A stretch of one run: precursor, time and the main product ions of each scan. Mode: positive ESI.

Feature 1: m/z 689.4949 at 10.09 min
240.052 <15>
241.074 <35>
465.251 <111>
466.251 <27>
521.303 <21>
577.373 <269>
578.373 <124>
579.374 <50>
580.392 <38>
685.521 <15>
686.158 <18>
686.792 <15>
687.569 <20>
689.498 <1000>

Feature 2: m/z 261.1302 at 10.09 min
126.966 <119>
147.066 <72>
167.071 <94>
172.969 <72>
201.149 <69>
228.900 <184>
251.904 <96>
261.130 <1000>

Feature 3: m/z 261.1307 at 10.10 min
115.959 <79>
136.087 <83>
155.996 <56>
185.105 <32>
186.882 <68>
189.116 <98>
200.867 <107>
203.046 <62>
204.890 <104>
206.138 <47>
216.077 <51>
231.873 <62>
259.154 <59>
261.130 <1000>

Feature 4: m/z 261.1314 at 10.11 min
122.041 <58>
133.973 <122>
138.080 <76>
139.100 <50>
176.109 <113>
176.146 <55>
176.880 <115>
201.074 <84>
204.049 <78>
217.154 <44>
244.172 <64>
246.154 <81>
261.130 <1000>

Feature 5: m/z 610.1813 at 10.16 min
149.041 <164>
239.095 <258>
266.999 <416>
268.001 <164>
281.049 <187>
282.044 <138>
285.004 <252>
286.010 <142>
299.059 <497>
355.069 <1000>
356.070 <285>
357.060 <170>
400.993 <129>
419.001 <171>

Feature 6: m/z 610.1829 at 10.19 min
149.045 <232>
167.055 <153>
221.084 <323>
239.095 <389>
266.996 <271>
281.051 <198>
282.047 <114>
285.009 <366>
299.059 <281>
355.068 <1000>
356.071 <301>
357.070 <132>
400.982 <141>
415.037 <110>

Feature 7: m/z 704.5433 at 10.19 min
190.122 <299>
245.117 <362>
263.132 <189>
276.153 <232>
286.143 <1000>
287.147 <343>
304.154 <500>
322.165 <915>
323.170 <258>
350.160 <645>
351.161 <245>
434.286 <587>
462.285 <433>
639.507 <162>

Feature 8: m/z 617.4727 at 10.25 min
248.072 <300>
298.815 <229>
309.017 <269>
336.135 <235>
354.943 <477>
378.233 <223>
398.968 <248>
507.326 <235>
540.010 <526>
550.015 <306>
556.856 <324>
561.302 <223>
615.581 <242>
617.468 <1000>

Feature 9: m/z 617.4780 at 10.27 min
99.942 <460>
153.059 <658>
318.982 <513>
457.982 <585>
477.984 <1000>
485.997 <546>
539.994 <888>
557.468 <480>
558.004 <763>
560.456 <526>
561.418 <651>
591.221 <770>
594.393 <507>
615.450 <493>

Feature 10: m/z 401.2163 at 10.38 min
115.961 <151>
116.974 <161>
117.944 <138>
188.016 <138>
265.943 <154>
315.988 <144>
325.149 <187>
330.978 <141>
344.667 <161>
352.681 <1000>
353.181 <443>
353.671 <331>
354.177 <216>
374.686 <194>

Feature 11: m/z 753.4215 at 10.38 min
223.100 <80>
334.196 <89>
340.962 <93>
406.279 <89>
608.396 <91>
647.417 <193>
663.452 <96>
685.432 <1000>
686.439 <434>
687.444 <137>
691.924 <319>
692.378 <169>
721.381 <84>
723.383 <80>

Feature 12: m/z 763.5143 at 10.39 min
98.060 <84>
101.070 <1000>
119.957 <59>
164.010 <126>
237.026 <66>
440.229 <66>
458.244 <66>
528.180 <66>
621.480 <187>
622.474 <62>
631.546 <63>
719.473 <94>
732.029 <59>
760.483 <75>

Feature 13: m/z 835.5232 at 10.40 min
173.078 <1000>
174.084 <170>
226.063 <62>
236.029 <56>
281.039 <69>
301.061 <58>
355.072 <174>
440.228 <65>
450.147 <60>
685.451 <158>
686.437 <151>
730.457 <66>
832.499 <106>
833.515 <203>

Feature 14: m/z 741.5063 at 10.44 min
107.973 <76>
151.141 <56>
188.010 <58>
204.980 <64>
245.113 <48>
291.017 <43>
321.273 <47>
503.029 <44>
552.332 <44>
598.488 <43>
599.514 <314>
600.516 <178>
601.509 <73>
741.510 <1000>

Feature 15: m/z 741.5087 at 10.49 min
117.959 <20>
193.150 <21>
223.107 <25>
320.961 <20>
337.266 <23>
389.237 <23>
459.052 <21>
545.043 <25>
599.500 <85>
600.521 <25>
601.499 <22>
633.466 <22>
687.141 <22>
741.506 <1000>

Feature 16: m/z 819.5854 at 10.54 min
158.962 <124>
339.124 <129>
387.028 <137>
432.259 <108>
477.323 <118>
485.184 <122>
707.399 <103>
707.487 <283>
710.934 <114>
733.938 <164>
741.434 <96>
816.629 <96>
817.580 <477>
819.592 <1000>

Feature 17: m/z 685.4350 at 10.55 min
115.956 <57>
175.950 <44>
236.124 <45>
270.137 <52>
341.203 <52>
344.173 <38>
352.311 <40>
424.151 <39>
516.359 <50>
586.386 <47>
615.493 <624>
616.493 <179>
617.504 <172>
685.432 <1000>

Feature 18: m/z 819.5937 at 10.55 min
117.955 <122>
216.917 <129>
226.952 <115>
283.013 <130>
403.189 <106>
447.058 <96>
533.408 <113>
681.259 <95>
684.975 <91>
685.431 <106>
707.476 <223>
751.662 <93>
817.586 <385>
819.589 <1000>

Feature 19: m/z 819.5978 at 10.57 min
337.163 <55>
350.218 <61>
506.302 <49>
555.038 <49>
567.963 <50>
613.953 <49>
705.453 <65>
707.465 <108>
708.469 <117>
731.540 <57>
745.476 <92>
798.473 <50>
817.584 <138>
819.596 <1000>

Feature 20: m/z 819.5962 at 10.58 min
149.050 <735>
200.005 <704>
307.144 <847>
318.968 <633>
365.199 <602>
520.331 <622>
578.354 <775>
595.406 <704>
685.426 <837>
706.444 <684>
707.506 <714>
798.505 <806>
806.076 <612>
817.589 <1000>

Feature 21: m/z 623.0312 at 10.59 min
208.964 <107>
290.925 <125>
291.943 <118>
331.958 <196>
351.958 <147>
393.972 <367>
415.977 <170>
455.991 <203>
475.990 <257>
477.989 <413>
540.007 <1000>
541.008 <193>
558.016 <201>
623.030 <961>

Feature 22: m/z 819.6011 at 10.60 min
239.241 <62>
325.175 <82>
339.321 <66>
378.275 <60>
515.053 <57>
605.571 <64>
606.423 <57>
641.523 <63>
705.449 <58>
707.470 <90>
749.270 <78>
817.029 <81>
817.582 <77>
819.594 <1000>

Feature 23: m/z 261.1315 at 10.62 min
119.084 <74>
133.099 <74>
147.090 <80>
151.109 <75>
154.988 <51>
160.113 <79>
161.061 <94>
162.971 <95>
167.982 <129>
172.108 <127>
202.048 <90>
202.850 <66>
245.091 <55>
261.129 <1000>

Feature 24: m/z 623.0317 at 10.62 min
248.979 <134>
267.938 <132>
290.927 <171>
331.973 <141>
351.959 <128>
413.968 <197>
457.989 <128>
475.995 <308>
477.989 <392>
537.997 <127>
540.007 <782>
558.017 <397>
602.023 <142>
623.034 <1000>

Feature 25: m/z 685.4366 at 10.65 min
145.024 <104>
184.894 <69>
214.989 <98>
259.158 <95>
286.988 <92>
337.274 <94>
519.359 <79>
592.268 <70>
615.501 <571>
616.497 <360>
617.411 <74>
682.525 <75>
683.266 <83>
685.439 <1000>

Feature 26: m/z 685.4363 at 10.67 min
107.071 <158>
267.018 <135>
331.151 <110>
354.985 <103>
360.251 <121>
592.274 <103>
614.046 <144>
614.992 <126>
615.500 <860>
616.504 <238>
662.577 <109>
669.540 <145>
682.451 <106>
685.432 <1000>

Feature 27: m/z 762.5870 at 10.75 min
306.134 <108>
362.194 <95>
380.211 <73>
382.230 <89>
418.260 <86>
426.219 <83>
492.337 <83>
494.326 <144>
538.333 <167>
604.457 <76>
606.474 <119>
650.460 <189>
651.452 <227>
762.591 <1000>

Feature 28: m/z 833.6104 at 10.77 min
193.088 <116>
207.032 <147>
223.102 <121>
239.088 <159>
267.083 <212>
281.050 <358>
285.101 <115>
299.066 <233>
355.067 <604>
356.140 <118>
415.036 <152>
417.048 <165>
831.602 <391>
833.615 <1000>

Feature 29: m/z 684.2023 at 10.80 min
147.063 <361>
149.043 <371>
221.085 <873>
225.043 <334>
239.091 <583>
285.010 <313>
299.063 <427>
341.019 <1000>
342.019 <384>
355.067 <656>
359.031 <981>
360.026 <664>
429.090 <514>
430.089 <657>

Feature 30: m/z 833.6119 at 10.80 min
149.045 <129>
221.082 <223>
239.095 <82>
267.086 <180>
281.050 <101>
285.095 <176>
355.064 <231>
357.070 <91>
359.033 <87>
429.091 <69>
830.581 <69>
831.585 <107>
831.629 <132>
833.615 <1000>

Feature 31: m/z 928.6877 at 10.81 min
207.134 <139>
362.163 <78>
393.261 <93>
485.235 <97>
672.963 <84>
674.978 <105>
685.443 <112>
795.274 <84>
857.200 <93>
861.307 <80>
863.954 <81>
870.663 <84>
926.667 <177>
928.676 <1000>

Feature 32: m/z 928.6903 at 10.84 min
252.876 <115>
344.149 <109>
359.266 <99>
362.170 <72>
431.255 <87>
650.434 <67>
704.406 <107>
739.950 <78>
868.582 <89>
868.652 <158>
924.723 <79>
926.646 <72>
926.694 <132>
928.684 <1000>

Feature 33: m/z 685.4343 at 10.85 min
180.965 <178>
192.007 <127>
224.206 <160>
299.056 <134>
326.375 <175>
342.028 <188>
343.010 <118>
344.000 <195>
380.993 <129>
467.308 <143>
485.287 <118>
496.332 <153>
683.480 <123>
685.431 <1000>

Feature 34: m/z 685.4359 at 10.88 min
140.958 <128>
162.996 <152>
239.083 <139>
335.012 <188>
363.105 <160>
419.012 <175>
447.298 <132>
465.026 <173>
541.949 <141>
569.975 <134>
600.942 <197>
616.497 <190>
683.412 <230>
685.432 <1000>

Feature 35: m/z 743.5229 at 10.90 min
129.984 <177>
149.129 <153>
190.165 <282>
244.149 <151>
248.106 <161>
257.223 <200>
458.814 <159>
542.092 <151>
571.449 <153>
599.507 <433>
600.478 <159>
601.503 <179>
741.092 <214>
743.525 <1000>

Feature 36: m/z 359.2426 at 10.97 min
159.067 <86>
245.020 <58>
300.143 <55>
324.375 <80>
333.112 <142>
359.242 <1000>

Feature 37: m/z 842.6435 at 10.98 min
117.961 <120>
133.970 <75>
260.163 <69>
403.203 <64>
480.367 <72>
686.044 <82>
728.509 <68>
730.521 <172>
731.515 <117>
785.576 <62>
823.860 <72>
823.911 <81>
840.644 <93>
842.648 <1000>

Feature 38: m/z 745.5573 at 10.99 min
158.967 <56>
162.995 <77>
281.898 <55>
341.141 <66>
355.135 <53>
472.284 <68>
499.066 <59>
521.321 <67>
633.429 <454>
634.438 <112>
635.436 <87>
685.599 <53>
743.573 <120>
745.549 <1000>

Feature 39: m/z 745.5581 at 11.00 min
200.022 <50>
252.882 <39>
392.167 <42>
512.165 <33>
521.307 <97>
522.318 <45>
580.294 <33>
633.431 <312>
634.438 <133>
635.448 <69>
724.810 <36>
725.479 <40>
743.584 <114>
745.559 <1000>

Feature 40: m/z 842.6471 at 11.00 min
218.026 <129>
237.035 <104>
279.086 <89>
340.264 <127>
618.398 <101>
726.589 <105>
728.498 <71>
730.382 <82>
730.505 <180>
774.500 <87>
840.634 <191>
840.899 <96>
840.975 <79>
842.652 <1000>

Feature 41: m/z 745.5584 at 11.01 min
217.111 <24>
320.313 <26>
327.260 <21>
349.240 <30>
387.277 <27>
409.191 <36>
503.294 <32>
521.307 <171>
522.304 <25>
523.352 <21>
633.431 <202>
634.446 <78>
743.573 <27>
745.556 <1000>

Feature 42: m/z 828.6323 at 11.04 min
170.082 <74>
259.087 <76>
303.083 <83>
304.977 <93>
350.187 <106>
378.272 <115>
381.243 <96>
391.280 <717>
392.290 <402>
576.428 <126>
762.407 <84>
802.209 <78>
825.588 <227>
828.623 <1000>

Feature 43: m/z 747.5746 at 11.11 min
243.940 <13>
411.193 <20>
523.336 <33>
633.439 <41>
634.442 <13>
635.450 <159>
636.451 <71>
637.465 <26>
707.019 <14>
725.129 <24>
726.160 <16>
745.495 <15>
745.551 <70>
747.576 <1000>

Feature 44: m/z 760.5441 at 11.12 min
325.210 <146>
334.256 <183>
373.317 <146>
447.278 <140>
469.208 <198>
511.137 <175>
521.352 <198>
560.026 <152>
575.416 <226>
639.494 <140>
719.501 <245>
757.551 <142>
758.562 <156>
760.539 <1000>

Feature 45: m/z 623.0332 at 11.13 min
311.032 <126>
330.939 <126>
333.936 <145>
393.973 <213>
415.989 <148>
455.986 <246>
456.989 <169>
475.993 <203>
477.989 <743>
478.997 <158>
540.004 <1000>
540.999 <121>
558.011 <275>
623.028 <985>

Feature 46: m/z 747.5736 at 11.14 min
161.969 <48>
216.928 <44>
225.116 <39>
459.292 <38>
505.317 <38>
521.309 <89>
633.439 <222>
634.444 <108>
635.438 <136>
636.427 <38>
743.548 <82>
744.515 <59>
745.559 <602>
747.571 <1000>

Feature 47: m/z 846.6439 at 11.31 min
121.102 <92>
305.963 <97>
447.286 <63>
511.153 <65>
634.451 <78>
682.273 <61>
736.577 <70>
804.913 <86>
822.061 <91>
822.263 <67>
822.580 <68>
843.562 <125>
844.075 <83>
846.643 <1000>

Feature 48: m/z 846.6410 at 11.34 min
115.964 <114>
172.975 <94>
176.030 <98>
300.056 <120>
374.887 <110>
492.113 <101>
616.492 <90>
674.455 <84>
734.463 <82>
734.510 <169>
735.510 <193>
774.516 <84>
802.556 <113>
846.642 <1000>

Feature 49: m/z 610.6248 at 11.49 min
159.989 <115>
281.293 <316>
282.278 <878>
282.309 <208>
299.283 <107>
299.306 <217>
300.299 <130>
310.313 <1000>
311.315 <195>
311.338 <225>
327.337 <112>
370.242 <105>
568.459 <108>
608.275 <105>

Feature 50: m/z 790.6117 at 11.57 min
362.256 <83>
420.264 <250>
421.259 <73>
421.288 <119>
422.267 <73>
529.075 <71>
722.625 <1000>
723.622 <441>
725.005 <96>
757.990 <119>
775.505 <94>
786.462 <70>
787.144 <69>
788.418 <98>

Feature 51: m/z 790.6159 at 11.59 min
184.080 <48>
272.216 <49>
301.211 <43>
379.302 <43>
420.268 <129>
420.315 <47>
503.341 <41>
659.434 <37>
721.983 <65>
722.398 <47>
722.626 <1000>
723.620 <500>
724.626 <59>
790.622 <48>

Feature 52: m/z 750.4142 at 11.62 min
424.011 <49>
427.088 <45>
559.975 <55>
607.385 <56>
607.899 <48>
619.290 <50>
659.255 <43>
691.472 <53>
707.829 <52>
709.315 <64>
709.377 <1000>
710.380 <268>
711.379 <410>
712.388 <208>

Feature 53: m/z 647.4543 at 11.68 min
147.113 <53>
291.111 <177>
347.171 <105>
348.015 <61>
348.171 <102>
365.082 <161>
441.298 <160>
442.270 <122>
627.367 <50>
644.450 <154>
644.955 <85>
645.531 <105>
645.611 <50>
647.459 <1000>

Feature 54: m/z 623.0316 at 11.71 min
167.940 <234>
269.943 <208>
290.933 <148>
310.936 <256>
314.159 <161>
331.964 <148>
415.782 <192>
415.980 <260>
477.990 <182>
499.246 <151>
519.998 <228>
540.008 <1000>
558.010 <256>
623.034 <868>

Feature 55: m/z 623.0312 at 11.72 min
125.995 <113>
259.134 <109>
261.995 <92>
291.940 <140>
331.955 <137>
395.973 <98>
413.980 <148>
455.981 <212>
475.981 <142>
477.998 <253>
540.007 <1000>
558.022 <214>
621.438 <99>
623.030 <621>

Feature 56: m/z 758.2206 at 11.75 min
221.083 <248>
239.090 <306>
281.052 <314>
299.060 <1000>
300.061 <235>
341.019 <288>
343.019 <168>
355.074 <459>
356.067 <203>
359.025 <359>
415.044 <188>
416.040 <288>
503.110 <203>
713.454 <248>

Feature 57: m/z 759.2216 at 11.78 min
167.060 <300>
207.034 <349>
221.074 <382>
225.044 <537>
281.051 <612>
299.060 <1000>
300.070 <318>
341.022 <320>
344.981 <304>
355.071 <272>
356.075 <260>
415.026 <436>
416.038 <327>
429.086 <300>

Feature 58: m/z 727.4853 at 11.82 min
135.116 <72>
225.074 <105>
361.181 <76>
379.249 <102>
391.112 <97>
527.281 <101>
591.063 <78>
594.399 <133>
640.336 <87>
685.462 <89>
686.449 <97>
725.519 <101>
725.702 <78>
727.483 <1000>

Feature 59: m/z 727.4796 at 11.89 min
117.958 <79>
195.006 <54>
333.206 <79>
417.241 <94>
509.363 <83>
589.365 <75>
668.485 <66>
682.640 <68>
685.427 <88>
692.157 <59>
725.189 <90>
725.515 <63>
725.568 <83>
727.481 <1000>

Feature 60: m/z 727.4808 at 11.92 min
171.000 <81>
189.004 <52>
247.134 <59>
576.932 <45>
592.701 <55>
638.931 <56>
643.390 <64>
685.429 <80>
685.461 <89>
686.432 <56>
724.862 <126>
725.162 <60>
725.481 <66>
727.479 <1000>

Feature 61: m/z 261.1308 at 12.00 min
95.059 <91>
148.113 <64>
151.130 <63>
169.088 <95>
171.112 <82>
184.101 <102>
186.052 <73>
192.078 <73>
202.871 <86>
217.121 <101>
230.866 <60>
246.143 <58>
259.119 <69>
261.133 <1000>

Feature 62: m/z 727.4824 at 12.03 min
197.086 <26>
203.074 <24>
215.107 <28>
235.096 <55>
236.103 <25>
297.036 <24>
552.537 <24>
584.478 <25>
685.431 <52>
686.299 <25>
725.188 <31>
725.499 <29>
725.546 <44>
727.479 <1000>

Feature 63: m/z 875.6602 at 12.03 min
173.044 <98>
214.120 <85>
286.986 <64>
336.956 <106>
457.224 <65>
582.041 <70>
651.406 <66>
724.836 <155>
741.568 <100>
763.531 <119>
764.569 <83>
872.181 <89>
873.643 <73>
875.658 <1000>

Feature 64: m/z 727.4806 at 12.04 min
158.965 <34>
162.982 <21>
239.233 <21>
337.164 <23>
440.977 <21>
502.998 <21>
509.310 <18>
617.010 <17>
658.966 <26>
685.416 <61>
686.405 <16>
724.816 <16>
725.174 <36>
727.479 <1000>

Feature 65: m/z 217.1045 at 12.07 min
98.063 <116>
110.095 <72>
131.975 <82>
147.099 <112>
217.106 <1000>

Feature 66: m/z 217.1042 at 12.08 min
109.080 <127>
124.087 <45>
135.087 <56>
137.106 <101>
153.934 <46>
161.106 <54>
187.115 <76>
191.133 <90>
215.103 <57>
217.104 <1000>

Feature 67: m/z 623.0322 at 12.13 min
289.946 <159>
292.922 <94>
391.971 <102>
393.972 <285>
413.984 <118>
415.984 <278>
455.984 <232>
475.994 <138>
477.990 <301>
478.984 <108>
540.003 <1000>
541.011 <146>
558.011 <362>
623.027 <977>

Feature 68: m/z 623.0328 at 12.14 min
290.930 <67>
331.954 <67>
351.954 <112>
393.964 <180>
394.984 <71>
413.974 <104>
415.975 <148>
455.987 <167>
475.995 <96>
477.990 <317>
540.005 <715>
541.012 <65>
558.015 <211>
623.033 <1000>

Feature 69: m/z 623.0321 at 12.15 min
269.938 <88>
331.954 <137>
393.971 <209>
413.966 <120>
415.973 <126>
455.989 <301>
457.985 <91>
475.992 <225>
477.991 <375>
478.997 <85>
540.005 <1000>
541.006 <98>
558.021 <361>
623.034 <963>

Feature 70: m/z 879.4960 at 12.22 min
216.924 <52>
226.954 <77>
268.974 <56>
283.016 <163>
286.992 <1000>
287.989 <126>
288.989 <57>
305.001 <54>
472.900 <63>
496.145 <54>
575.508 <87>
597.493 <85>
624.251 <62>
879.494 <730>

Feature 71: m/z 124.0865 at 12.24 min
122.096 <137>
124.086 <1000>

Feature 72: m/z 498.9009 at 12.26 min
140.906 <91>
158.966 <876>
184.885 <172>
226.951 <1000>
227.961 <142>
235.030 <107>
276.106 <68>
318.773 <69>
344.804 <97>
362.120 <100>
386.040 <77>
400.853 <103>
453.220 <106>
496.472 <104>

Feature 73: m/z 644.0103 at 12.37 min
176.956 <138>
186.868 <120>
197.242 <109>
270.878 <129>
272.912 <109>
291.839 <133>
303.890 <145>
305.828 <143>
355.007 <163>
463.727 <117>
514.759 <110>
559.639 <122>
626.351 <125>
644.012 <1000>

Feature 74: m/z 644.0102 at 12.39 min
164.993 <128>
219.011 <110>
228.891 <117>
232.082 <105>
250.893 <149>
278.027 <116>
377.027 <129>
433.234 <173>
496.917 <144>
545.755 <105>
571.838 <113>
601.185 <109>
604.908 <133>
644.011 <1000>

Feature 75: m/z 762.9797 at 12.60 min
148.063 <92>
162.991 <94>
393.959 <91>
502.018 <106>
540.003 <148>
602.024 <524>
622.037 <147>
677.966 <1000>
695.970 <424>
696.955 <116>
721.960 <968>
722.963 <162>
739.958 <298>
740.980 <142>

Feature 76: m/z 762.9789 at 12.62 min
216.793 <63>
318.785 <67>
502.010 <70>
540.002 <146>
602.029 <365>
677.960 <1000>
678.970 <103>
695.977 <391>
696.968 <63>
705.989 <140>
721.947 <624>
722.938 <79>
739.960 <267>
741.003 <69>

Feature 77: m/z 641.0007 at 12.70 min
228.926 <187>
282.879 <198>
303.881 <229>
312.933 <196>
315.857 <207>
363.732 <204>
461.694 <201>
481.572 <212>
486.808 <279>
505.182 <187>
555.698 <218>
582.004 <296>
602.026 <1000>
603.073 <215>

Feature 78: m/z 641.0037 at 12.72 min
274.827 <263>
289.977 <240>
302.815 <362>
309.962 <226>
347.817 <314>
399.912 <250>
400.785 <274>
431.276 <365>
500.869 <318>
517.981 <284>
520.000 <243>
582.013 <213>
602.022 <1000>
603.030 <331>

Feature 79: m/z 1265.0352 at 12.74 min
214.912 <60>
246.868 <74>
597.174 <81>
622.037 <134>
623.002 <61>
644.009 <1000>
645.014 <130>
672.983 <67>
712.052 <69>
721.943 <86>
810.234 <73>
826.472 <59>
867.923 <55>
903.308 <65>

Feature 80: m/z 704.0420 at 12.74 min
336.366 <97>
393.963 <74>
419.906 <107>
441.129 <97>
513.940 <101>
541.962 <79>
556.642 <116>
602.010 <200>
619.921 <76>
622.017 <213>
644.004 <1000>
644.568 <79>
645.012 <162>
695.935 <92>

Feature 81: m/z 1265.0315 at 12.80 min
324.904 <69>
333.907 <71>
409.014 <57>
462.725 <45>
556.619 <46>
622.027 <70>
622.087 <63>
644.012 <1000>
645.012 <279>
646.010 <88>
812.631 <123>
850.271 <45>
960.241 <86>
1097.263 <69>

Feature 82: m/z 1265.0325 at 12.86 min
344.904 <81>
357.939 <84>
622.016 <128>
623.030 <114>
643.109 <68>
643.915 <63>
644.013 <1000>
645.014 <275>
706.002 <59>
719.343 <63>
812.991 <107>
851.900 <55>
927.815 <78>
1056.199 <53>

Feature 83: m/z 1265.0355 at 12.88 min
204.882 <120>
573.852 <96>
578.575 <83>
587.207 <72>
621.128 <83>
621.634 <52>
643.924 <79>
644.011 <1000>
645.023 <198>
711.903 <45>
870.244 <49>
888.253 <92>
897.500 <47>
1049.599 <67>

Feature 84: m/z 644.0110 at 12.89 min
167.005 <98>
254.934 <89>
260.867 <70>
342.723 <73>
347.813 <71>
373.970 <64>
374.976 <69>
385.675 <80>
435.968 <66>
519.011 <66>
582.006 <104>
602.023 <332>
619.942 <71>
644.014 <1000>

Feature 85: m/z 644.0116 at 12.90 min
145.018 <142>
343.241 <167>
365.936 <159>
500.001 <201>
538.020 <184>
540.017 <225>
546.695 <135>
555.039 <136>
583.036 <295>
602.005 <244>
602.039 <212>
622.061 <140>
639.971 <151>
644.007 <1000>

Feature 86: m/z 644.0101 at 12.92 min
222.976 <67>
254.978 <68>
258.970 <63>
352.943 <59>
373.953 <64>
374.962 <77>
393.973 <51>
458.788 <71>
479.743 <62>
577.967 <48>
602.021 <523>
618.948 <77>
625.012 <51>
644.012 <1000>

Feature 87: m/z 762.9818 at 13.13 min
438.663 <130>
508.881 <141>
540.020 <221>
602.022 <178>
603.039 <277>
622.019 <196>
677.963 <987>
678.971 <223>
693.970 <229>
695.976 <884>
696.955 <157>
721.955 <1000>
722.950 <197>
723.973 <181>

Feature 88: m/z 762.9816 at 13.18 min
539.999 <227>
544.010 <98>
602.026 <165>
603.021 <141>
622.022 <112>
643.995 <90>
675.978 <141>
677.962 <1000>
678.963 <124>
695.973 <616>
705.971 <99>
721.948 <895>
722.928 <100>
739.958 <308>

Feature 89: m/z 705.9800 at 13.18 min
226.951 <114>
241.947 <146>
526.605 <100>
538.646 <86>
562.665 <86>
570.182 <115>
599.847 <86>
601.986 <104>
602.017 <250>
603.027 <156>
622.033 <110>
644.010 <1000>
685.992 <166>
705.988 <633>

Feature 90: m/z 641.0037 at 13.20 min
330.985 <148>
354.126 <108>
455.974 <140>
518.005 <73>
522.645 <108>
540.015 <105>
552.695 <70>
582.010 <116>
602.021 <1000>
602.940 <83>
603.017 <151>
603.101 <88>
604.017 <110>
619.912 <102>

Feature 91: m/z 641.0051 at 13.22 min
293.113 <144>
344.855 <93>
345.244 <82>
354.020 <70>
453.695 <95>
488.741 <61>
511.710 <71>
517.728 <115>
517.988 <95>
583.019 <100>
602.024 <1000>
602.140 <70>
620.940 <90>
641.006 <154>

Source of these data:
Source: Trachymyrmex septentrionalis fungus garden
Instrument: maXis
Method: C18 UHPLC, maXis Q-TOF ESI
Extract: DCM:MeOH 2:1
Material: fungus garden
Study: 20180213 NSF FGA metadata MassIVE
Keywords: Fungus-growing Ants, Trachymyrmex septentrionalis
Repository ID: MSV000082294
